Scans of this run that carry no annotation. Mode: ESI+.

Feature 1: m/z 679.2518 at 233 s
333.065 6
337.105 44
338.107 7
365.135 100
366.139 35

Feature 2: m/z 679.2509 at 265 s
337.104 52
338.109 9
365.136 100
366.138 20

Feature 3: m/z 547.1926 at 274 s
233.079 16
337.103 100
338.109 27
407.056 10

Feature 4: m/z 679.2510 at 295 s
337.105 49
338.108 11
365.136 100
366.139 24

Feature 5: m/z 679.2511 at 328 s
337.105 50
338.107 8
365.135 100
366.138 19

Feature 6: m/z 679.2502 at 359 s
337.104 52
338.110 12
365.137 100
366.139 21

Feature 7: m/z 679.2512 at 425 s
337.105 47
338.109 12
365.136 100
366.139 19

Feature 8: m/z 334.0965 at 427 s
105.033 32
106.037 5
149.060 100
150.062 14
178.999 5
197.010 6
215.022 10

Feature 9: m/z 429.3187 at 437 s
149.061 15
160.993 5
197.011 12
215.022 16
267.051 5
285.060 5
371.080 4
407.060 9
429.319 100

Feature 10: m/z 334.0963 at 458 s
105.033 28
149.060 100
150.063 11
197.010 5

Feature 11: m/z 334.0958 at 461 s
105.034 32
149.060 100
150.064 13
197.012 7
215.022 10

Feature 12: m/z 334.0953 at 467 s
105.033 22
149.059 100
150.063 21
197.013 6
215.021 6

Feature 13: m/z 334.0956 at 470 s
105.033 30
149.059 100
150.062 12
197.011 5
215.024 11

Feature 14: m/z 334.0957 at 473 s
105.034 38
106.037 5
149.059 100
150.064 18
215.024 9
285.064 5

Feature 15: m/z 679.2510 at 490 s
337.104 47
338.106 9
365.136 100
366.138 23

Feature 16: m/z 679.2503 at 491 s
337.104 53
338.107 10
365.136 100
366.138 25

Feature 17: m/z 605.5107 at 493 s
337.106 10
338.114 6
365.141 7
605.510 100

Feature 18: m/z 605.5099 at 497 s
337.102 14
365.139 5
605.513 100

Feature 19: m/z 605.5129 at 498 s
337.104 9
338.105 4
365.138 3
605.513 100

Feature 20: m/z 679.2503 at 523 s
337.104 52
338.106 11
365.136 100
366.139 20

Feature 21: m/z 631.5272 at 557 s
283.264 5
337.102 4
631.527 100

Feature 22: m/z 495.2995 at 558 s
337.100 3
495.300 100

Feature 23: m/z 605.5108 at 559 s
307.261 3
310.277 2
337.101 2
365.131 2
605.512 100

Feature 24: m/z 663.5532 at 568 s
337.103 5
351.121 5
523.490 6
663.553 100

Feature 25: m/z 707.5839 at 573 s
117.090 4
310.284 6
365.092 6
365.135 92
366.139 27
707.580 100

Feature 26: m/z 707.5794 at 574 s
184.069 5
365.136 100
366.141 20
367.140 5
707.581 100

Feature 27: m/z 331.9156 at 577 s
105.033 19
149.059 100
150.060 11

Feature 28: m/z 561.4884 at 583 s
282.279 22
299.310 4
310.314 22
327.337 7
337.101 3
559.527 3
561.486 100

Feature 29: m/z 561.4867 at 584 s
281.291 2
282.279 12
299.304 3
309.332 2
310.310 8
327.339 2
337.107 2
559.519 3
561.486 100

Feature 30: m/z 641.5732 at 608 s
262.253 5
264.269 13
309.279 100
310.283 19
313.274 4

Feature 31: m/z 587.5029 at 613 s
117.089 4
207.102 4
283.265 13
284.266 6
587.504 100

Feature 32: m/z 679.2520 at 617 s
337.104 43
338.109 12
365.136 100
366.137 21
367.141 4

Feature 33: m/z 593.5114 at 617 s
95.086 2
236.239 4
252.266 3
264.269 15
265.270 2
282.284 3
309.278 11
310.307 7
327.338 3
593.514 100

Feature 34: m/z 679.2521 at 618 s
337.105 57
338.106 11
365.136 100
366.140 22

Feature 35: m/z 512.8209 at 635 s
254.249 100
255.251 22
271.273 9
281.294 10
282.278 87
283.283 30
299.304 11
336.806 18
381.802 15
426.799 13

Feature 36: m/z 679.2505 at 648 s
337.105 50
338.107 11
365.136 100
366.139 25
677.568 8

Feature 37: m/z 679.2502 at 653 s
337.104 46
338.108 9
365.135 85
366.139 14
677.570 100

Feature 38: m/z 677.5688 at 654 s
337.106 25
338.109 7
365.136 56
366.141 10
677.570 100

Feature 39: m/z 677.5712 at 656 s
309.279 3
337.105 31
338.108 4
365.136 57
366.142 10
677.570 100

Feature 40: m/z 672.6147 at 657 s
309.280 100
310.281 25

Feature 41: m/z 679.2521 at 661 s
337.104 43
338.108 14
365.136 100
366.140 24
677.570 69

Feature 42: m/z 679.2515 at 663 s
337.105 40
338.107 5
365.135 100
366.138 23
677.568 50

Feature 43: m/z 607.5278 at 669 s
115.965 2
133.976 2
177.128 3
309.280 3
355.063 2
607.527 100

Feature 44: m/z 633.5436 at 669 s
633.437 3
633.481 6
633.544 100

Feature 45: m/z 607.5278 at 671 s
177.125 3
263.163 2
309.279 16
605.420 3
607.526 100

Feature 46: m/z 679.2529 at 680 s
337.104 50
338.108 8
365.136 100
366.141 20
367.143 5
551.326 6
607.383 4

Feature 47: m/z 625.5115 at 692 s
475.991 4
477.993 5
540.003 11
558.020 5
622.028 100
623.031 22

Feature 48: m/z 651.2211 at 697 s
115.963 6
252.264 5
264.267 39
265.270 8
282.279 9
337.104 100
338.108 23
339.290 6
341.304 5
648.549 5

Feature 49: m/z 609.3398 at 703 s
264.272 4
609.342 100

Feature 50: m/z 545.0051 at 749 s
149.061 22
150.064 7
179.001 9
215.021 6
233.080 16
337.104 100
338.110 12
399.078 53
400.080 8
417.085 23

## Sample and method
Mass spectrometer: maXis
Method: C18 RP-UPLC maXis Impact positive mode
Run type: blank
